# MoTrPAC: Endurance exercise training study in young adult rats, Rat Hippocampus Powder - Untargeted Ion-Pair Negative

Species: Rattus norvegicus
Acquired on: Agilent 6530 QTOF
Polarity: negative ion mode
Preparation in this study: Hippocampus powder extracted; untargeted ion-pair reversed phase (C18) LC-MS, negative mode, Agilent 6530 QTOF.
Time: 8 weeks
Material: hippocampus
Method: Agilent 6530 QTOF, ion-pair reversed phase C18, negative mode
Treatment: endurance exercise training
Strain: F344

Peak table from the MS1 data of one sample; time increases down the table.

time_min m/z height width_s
5.67 897.993 1.2e3 7
5.67 796.971 1.2e3 13
5.67 563.021 1.1e3 9
5.67 571.051 1.1e3 7
5.67 921.987 9.6e2 8
5.69 129.020 3.7e3 8
5.69 723.976 1.9e3 7
5.69 645.122 1.9e3 10
5.69 351.056 1.7e3 8
5.69 57.035 1.3e3 17
5.69 690.026 1.3e3 8
5.70 647.137 2.4e3 11
5.70 326.111 2.1e3 8
5.70 112.988 1.5e3 11
5.72 380.030 3.8e3 9
5.72 266.090 2.6e3 8
5.72 99.009 1.8e3 15
5.72 471.105 1.1e3 12
5.72 699.038 9.7e2 6
5.72 815.042 9.2e2 9
5.74 738.202 2.8e3 6
5.74 1109.309 1.1e3 8
5.74 141.017 1.0e3 6
5.75 516.008 2.0e3 7
5.75 142.999 1.8e3 10
5.75 462.032 1.4e3 6
5.84 367.053 1.6e3 8
5.87 147.030 3.7e3 8
5.87 505.135 1.3e3 4
5.87 196.029 1.3e3 10
5.89 1023.978 3.1e3 8
5.89 535.026 2.9e3 3
5.89 102.976 2.6e3 7
5.89 1135.334 2.2e3 6
5.89 484.131 2.0e3 4
5.89 1136.336 1.3e3 7
5.90 429.058 2.9e3 6
5.90 87.010 2.8e3 8
5.90 209.031 2.7e3 8
5.90 491.095 1.5e3 4
5.90 59.015 1.3e3 10
5.92 526.034 2.5e3 3
5.92 298.024 2.4e3 6
5.92 624.012 1.9e3 3
5.92 462.981 1.1e3 3
5.92 1112.021 1.0e3 7
5.92 721.988 9.9e2 5
5.92 982.994 9.6e2 14
5.94 444.820 2.8e3 3
5.94 820.967 2.7e3 5
5.94 800.002 2.3e3 11
5.94 504.052 2.1e3 5
5.94 1017.967 1.8e3 10
5.94 484.094 1.6e3 4
5.94 443.813 1.5e3 5
5.94 564.779 1.5e3 4
5.94 343.021 1.4e3 4
5.94 723.989 1.0e3 6
5.95 639.766 3.9e3 4
5.95 684.831 3.3e3 5
5.95 541.790 3.1e3 4
5.95 888.633 2.9e3 4
5.95 778.022 1.7e3 5
5.95 790.653 1.6e3 4
5.95 414.860 1.5e3 5
5.95 782.805 1.4e3 5
5.95 737.745 1.3e3 4
5.95 196.951 1.3e3 4
5.97 510.859 2.6e3 8
5.97 828.748 1.5e3 6
5.97 706.813 1.4e3 4
5.97 608.836 1.3e3 7
5.97 610.815 1.3e3 4
5.97 392.906 1.1e3 6
5.97 635.772 9.4e2 7
5.99 618.162 3.7e3 4
5.99 716.138 2.9e3 5
5.99 590.095 2.0e3 5
6.00 314.905 3.4e3 9
6.00 388.065 1.8e3 6
6.00 836.096 1.5e3 4
6.00 934.073 1.2e3 4
6.02 428.849 2.3e3 11
6.05 630.818 3.9e3 10
6.05 728.794 3.0e3 7
6.05 956.679 1.2e3 13
6.07 646.783 2.5e3 10
6.09 434.864 1.8e3 14
6.10 864.719 2.2e3 10
6.10 750.777 1.7e3 9
6.10 980.666 9.4e2 5
6.12 124.992 2.6e3 4
6.12 962.697 1.5e3 10
6.12 553.139 9.9e2 7
6.13 848.753 1.4e3 9
6.13 652.800 1.4e3 10
6.13 766.743 1.0e3 9
6.17 132.900 1.0e3 6
6.18 694.893 3.1e3 8
6.18 574.935 2.4e3 8
6.18 906.812 1.8e3 6
6.18 688.877 1.6e3 7
6.18 814.854 1.4e3 9
6.18 792.870 1.3e3 7
6.18 458.009 9.3e2 13
6.20 476.958 2.9e3 8
6.20 356.999 2.1e3 11
6.20 970.889 2.0e3 6
6.20 590.901 1.2e3 7
6.20 1068.866 1.1e3 12
6.22 856.948 3.6e3 13
6.22 758.970 3.3e3 15
6.22 596.918 2.2e3 8
6.22 976.905 2.0e3 7
6.22 1012.983 1.7e3 12
6.22 850.930 1.6e3 14
6.22 808.837 1.4e3 8
6.22 928.795 1.4e3 6
6.22 912.831 1.2e3 8
6.22 954.925 9.4e2 8
6.23 779.081 3.9e3 8
6.23 541.034 3.4e3 14
6.23 736.988 3.2e3 13
6.23 1018.999 2.7e3 13
6.23 899.040 2.6e3 12
6.23 872.912 2.0e3 14
6.23 878.927 1.8e3 6
6.23 153.869 1.4e3 7
6.23 1034.969 1.4e3 13
6.23 155.866 1.3e3 9
6.23 1090.852 1.2e3 13
6.23 654.978 1.1e3 14
6.23 1074.879 1.1e3 6
6.25 921.023 4.0e3 13
6.25 1181.052 1.9e3 11
6.25 1132.940 1.8e3 9
6.25 1138.956 1.7e3 6
6.25 640.014 1.5e3 13
6.25 135.895 1.5e3 15
6.25 1040.984 1.3e3 14
6.25 1116.976 9.8e2 11
6.27 1083.073 2.2e3 12
6.27 958.973 1.3e3 27
6.27 456.011 9.7e2 10
6.27 915.005 9.5e2 12
6.27 1175.035 9.2e2 11
6.30 752.953 1.2e3 17
6.30 823.045 9.9e2 11
6.30 817.032 9.3e2 9
6.33 1154.924 9.4e2 13
6.35 197.809 2.4e3 4
6.35 660.993 1.9e3 13
6.35 195.811 1.1e3 5
6.37 774.937 1.1e3 14
6.37 936.989 1.1e3 7
6.38 1056.943 1.0e3 12
6.42 243.968 1.4e3 9
6.48 489.042 1.3e3 8
6.50 328.937 1.0e3 10
6.53 549.062 3.0e3 8
6.55 419.049 1.9e3 9
6.55 1012.033 1.1e3 14
6.57 579.073 1.8e3 10
6.57 406.317 1.5e3 12
6.57 370.224 9.4e2 8
6.58 531.062 1.7e3 8
6.58 358.946 1.2e3 8
6.60 89.025 3.6e3 11
6.60 609.083 9.6e2 7
6.62 201.038 1.4e3 4
6.62 425.066 1.3e3 9
6.63 499.016 1.0e3 5
6.63 289.033 1.0e3 15
6.63 660.994 1.0e3 8
6.65 116.929 1.1e3 6
6.68 259.023 3.9e3 10
6.68 453.018 2.9e3 6
6.68 477.016 2.3e3 10
6.68 713.046 2.0e3 5
6.68 744.988 1.6e3 9
6.68 938.983 1.5e3 9
6.68 491.060 1.3e3 5
6.68 655.042 1.2e3 8
6.68 907.045 1.2e3 5
6.68 470.998 1.2e3 8
6.68 401.026 1.2e3 6
6.68 1034.997 1.1e3 7
6.70 752.996 2.7e3 8
6.70 917.004 2.2e3 8
6.70 461.046 1.8e3 8
6.70 550.996 1.5e3 7
6.70 813.016 1.4e3 5
6.70 595.020 1.4e3 7
6.70 834.994 1.3e3 8
6.70 723.006 1.2e3 6
6.70 885.065 1.2e3 5
6.70 964.914 1.1e3 8
6.70 398.938 1.0e3 5
6.70 1101.035 1.0e3 6
6.72 724.995 4.1e3 6
